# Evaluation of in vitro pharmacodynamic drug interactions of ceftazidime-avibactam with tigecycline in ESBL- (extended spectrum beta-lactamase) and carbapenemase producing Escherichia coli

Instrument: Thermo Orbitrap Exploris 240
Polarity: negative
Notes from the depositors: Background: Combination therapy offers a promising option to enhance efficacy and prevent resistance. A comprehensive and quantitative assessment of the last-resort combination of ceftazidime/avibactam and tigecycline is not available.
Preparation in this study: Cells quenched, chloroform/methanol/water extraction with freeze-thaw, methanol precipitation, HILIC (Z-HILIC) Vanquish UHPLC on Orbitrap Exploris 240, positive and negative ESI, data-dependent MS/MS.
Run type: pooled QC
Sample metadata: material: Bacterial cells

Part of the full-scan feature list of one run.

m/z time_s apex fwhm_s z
90.010 1 4.4e5 1 -
221.067 1 7.7e4 1 -
61.018 4 2.0e6 4 -
61.018 6 2.1e6 3 -
83.025 8 2.4e6 2 -
145.052 8 1.2e6 3 -
124.052 8 7.3e5 2 -
130.041 8 7.1e5 3 -
120.057 8 5.5e5 4 -
118.041 8 5.3e5 4 -
131.036 8 5.0e5 3 -
105.046 8 3.7e5 4 -
116.026 8 2.7e5 3 -
96.057 8 2.2e5 3 -
90.010 8 2.2e5 4 -
146.072 8 1.8e5 4 -
121.041 8 1.1e5 4 -
155.036 8 9.2e4 4 -
117.021 8 9.0e4 2 -
171.832 9 1.3e5 7 -
121.030 9 7.8e4 10 -
83.025 11 9.0e5 3 -
61.018 12 2.1e6 4 -
65.015 12 1.5e6 3 -
171.832 13 1.6e5 5 -
145.052 14 6.4e5 3 -
130.041 14 4.2e5 3 -
131.036 14 3.4e5 3 -
66.010 14 3.1e5 3 -
90.010 14 2.6e5 3 -
116.025 14 1.5e5 3 -
104.026 14 1.4e5 3 -
108.057 14 1.3e5 3 -
61.018 16 1.9e6 3 -
194.906 16 1.8e6 19 -
116.929 17 4.5e5 27 -
145.052 18 7.6e5 5 -
133.052 18 3.8e5 5 -
83.025 19 1.9e6 6 -
61.018 21 2.1e6 8 -
163.908 23 8.2e4 8 -
66.010 25 3.4e5 3 -
114.936 25 9.8e4 5 -
173.047 25 9.0e4 17 -
171.068 26 6.0e5 11 -
157.052 26 5.5e5 12 -
186.079 26 5.3e5 11 -
159.068 26 5.1e5 6 1
120.057 26 4.9e5 3 -
131.036 26 3.7e5 3 -
105.046 26 3.6e5 3 -
82.030 26 3.3e5 12 -
121.052 26 3.1e5 12 -
148.052 26 2.9e5 3 -
147.068 26 2.8e5 3 -
172.063 26 2.5e5 10 -
134.036 26 2.4e5 3 -
150.067 26 2.3e5 4 -
122.036 26 2.3e5 11 -
173.083 26 2.3e5 11 -
225.090 26 2.3e5 11 -
138.067 26 2.0e5 4 -
183.068 26 1.8e5 5 -
161.083 26 1.8e5 11 -
90.010 26 1.7e5 3 -
134.072 26 1.7e5 3 1
184.063 26 1.7e5 6 -
162.067 26 1.7e5 17 -
185.083 26 1.6e5 11 -
107.025 26 1.5e5 4 -
149.047 26 1.5e5 3 -
81.046 26 1.3e5 6 -
190.074 26 1.3e5 12 -
216.089 26 1.2e5 11 -
156.057 26 1.2e5 11 -
161.047 26 1.2e5 12 -
239.105 26 1.2e5 6 -
174.079 26 1.2e5 9 -
146.072 26 1.2e5 10 -
108.020 26 1.1e5 10 -
196.063 26 1.1e5 12 -
188.094 26 1.1e5 10 -
158.072 26 9.4e4 10 -
160.063 26 8.4e4 4 -
162.079 26 8.1e4 9 -
83.025 26 2.0e6 4 -
109.041 26 1.1e6 4 -
107.036 26 9.8e5 3 -
145.052 26 8.0e5 3 -
132.057 26 6.9e5 3 1
118.041 26 4.1e5 3 1
133.052 26 4.0e5 4 -
136.052 26 2.2e5 4 -
96.057 26 1.7e5 10 -
108.057 26 1.2e5 10 -
171.832 27 1.6e5 17 -
65.015 28 2.0e6 6 -
252.100 28 9.3e4 11 -
211.074 28 8.7e4 14 -
91.030 29 1.4e6 2 1
130.041 29 7.2e5 2 -
92.025 29 6.4e5 2 -
67.030 29 4.1e5 2 -
90.010 29 3.7e5 2 -
65.999 29 3.4e5 2 -
123.057 29 3.2e5 2 -
116.026 29 3.1e5 2 -
144.057 29 2.9e5 2 -
95.025 29 2.4e5 2 -
104.026 29 2.3e5 2 -
79.030 29 2.1e5 2 -
93.009 29 1.1e5 2 -
142.041 29 1.1e5 2 -
89.015 29 1.1e5 4 -
155.036 29 1.0e5 7 -
99.020 29 1.0e5 22 -
106.056 29 8.6e4 2 -
84.028 29 8.2e4 13 -
83.025 33 2.2e6 12 -
213.090 33 2.6e5 11 -
90.010 33 1.7e5 2 -
104.026 33 1.1e5 2 -
227.105 33 1.1e5 10 -
224.094 33 8.9e4 10 -
210.079 33 1.7e5 12 -
201.078 33 8.7e4 12 -
61.018 35 2.0e6 2 -
171.832 35 1.5e5 9 -
68.014 36 3.7e5 12 -
159.068 36 3.4e5 7 -
144.057 37 2.0e5 3 -
107.038 37 9.0e4 2 -
194.906 38 1.6e6 17 -
683.540 40 1.9e5 2 -
598.516 40 1.2e5 3 -
581.526 41 2.8e5 4 -
641.090 41 1.4e5 4 -
489.278 41 9.1e5 6 1
535.546 41 8.5e5 4 1
567.510 41 8.3e5 4 1
132.057 41 6.2e5 3 -
697.556 41 5.7e5 4 1
623.573 41 4.7e5 4 1
118.041 41 4.2e5 3 -
539.479 41 3.9e5 4 1
727.565 41 3.7e5 4 -
571.497 41 3.0e5 3 -
131.036 41 3.0e5 3 -
166.041 41 2.8e5 4 -
625.504 41 2.7e5 4 -
513.489 41 2.5e5 3 -
609.521 41 2.2e5 4 1
511.448 41 2.1e5 3 -
701.529 41 1.9e5 2 -
477.468 41 1.9e5 3 -
384.349 41 1.8e5 3 -
651.520 41 1.8e5 2 -
549.525 41 1.7e5 3 -
147.068 41 1.7e5 4 -
653.535 41 1.6e5 2 -
369.349 41 1.5e5 3 -
235.121 41 1.3e5 4 -
585.328 41 1.3e5 2 -
444.370 41 1.1e5 3 -
451.452 42 2.2e6 5 1
425.307 42 2.2e6 4 1
493.499 42 1.6e6 5 1
449.437 42 1.4e6 5 1
423.421 42 1.2e6 6 1
491.483 42 1.2e6 4 1
465.468 42 1.2e6 5 1
396.218 42 8.4e5 6 -
453.395 42 7.7e5 6 1
366.338 42 7.3e5 4 -
507.514 42 7.2e5 4 1
533.530 42 5.8e5 4 -
428.375 42 5.8e5 4 -
443.248 42 5.4e5 5 -
549.561 42 4.7e5 4 -
395.390 42 4.5e5 5 1
297.047 42 4.5e5 8 -
575.577 42 4.1e5 3 -
393.374 42 3.6e5 5 1
471.442 42 3.6e5 5 -
437.437 42 3.2e5 4 -
443.374 42 3.1e5 3 -
442.390 42 3.1e5 4 -
351.233 42 3.0e5 4 -
296.259 42 2.8e5 2 -
527.468 42 2.4e5 4 -
483.406 42 2.1e5 4 -
617.623 42 2.1e5 3 -
463.452 42 1.9e5 3 -
592.612 42 1.9e5 3 -
428.208 42 1.7e5 4 -
441.395 42 1.7e5 3 -
501.416 42 1.6e5 3 -
403.343 42 1.5e5 3 -
471.406 42 1.5e5 2 -
385.369 42 1.4e5 3 -
